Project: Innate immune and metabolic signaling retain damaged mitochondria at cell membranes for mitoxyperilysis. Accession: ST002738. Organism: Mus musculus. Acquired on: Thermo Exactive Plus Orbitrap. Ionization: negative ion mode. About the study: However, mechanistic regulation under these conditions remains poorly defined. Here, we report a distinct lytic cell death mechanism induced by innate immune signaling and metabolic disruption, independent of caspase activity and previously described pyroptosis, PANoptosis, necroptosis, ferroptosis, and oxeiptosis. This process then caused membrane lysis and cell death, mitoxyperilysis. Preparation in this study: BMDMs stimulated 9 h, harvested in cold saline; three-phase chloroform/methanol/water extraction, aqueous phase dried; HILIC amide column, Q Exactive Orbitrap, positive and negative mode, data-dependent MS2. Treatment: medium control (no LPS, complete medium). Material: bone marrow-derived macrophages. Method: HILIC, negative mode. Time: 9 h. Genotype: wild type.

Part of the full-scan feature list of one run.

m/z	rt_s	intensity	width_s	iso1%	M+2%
470.7150	910	2.4e6	11	-	-
464.7239	910	2.4e6	11	-	-
406.7655	910	1.9e6	11	-	-
188.8805	910	1.8e6	11	-	-
588.6298	910	1.7e6	11	-	-
642.5955	910	1.7e6	11	28	88
700.5552	910	1.5e6	11	48	93
278.8293	910	1.4e6	11	-	-
522.6821	910	1.4e6	11	-	-
580.6418	910	1.3e6	11	-	-
292.8453	913	4.3e7	11	-	-
290.8483	913	3.3e7	11	-	-
294.8424	913	2.1e7	11	-	-
208.9310	913	1.9e7	11	3	30
232.8897	913	1.7e7	9	-	-
234.8867	913	1.6e7	9	-	-
232.9753	913	1.1e7	18	4	-
348.8070	913	7.4e6	9	-	-
352.8011	913	7.2e6	9	-	-
210.0383	913	5.0e6	9	-	-
608.6799	913	4.0e6	7	-	-
606.6829	913	3.8e6	7	-	-
236.8837	913	3.7e6	9	-	-
548.7235	913	3.0e6	7	-	-
550.7205	913	2.7e6	7	-	-
354.7980	913	2.4e6	9	-	-
666.6396	913	1.9e6	9	-	-
546.7264	913	1.4e6	7	-	-
668.6367	913	1.3e6	7	-	-
116.9725	915	1.2e8	11	2	36
314.8928	915	3.5e7	7	3	97
338.9374	915	2.4e7	7	5	61
256.9341	915	1.8e7	9	-	-
374.8486	915	1.5e7	7	-	-
396.8960	915	1.4e7	9	-	-
398.8930	915	1.4e7	9	-	-
258.9310	915	1.2e7	9	-	-
174.9311	915	1.1e7	9	-	-
318.8869	915	1.0e7	7	-	-
372.8515	915	1.0e7	9	-	-
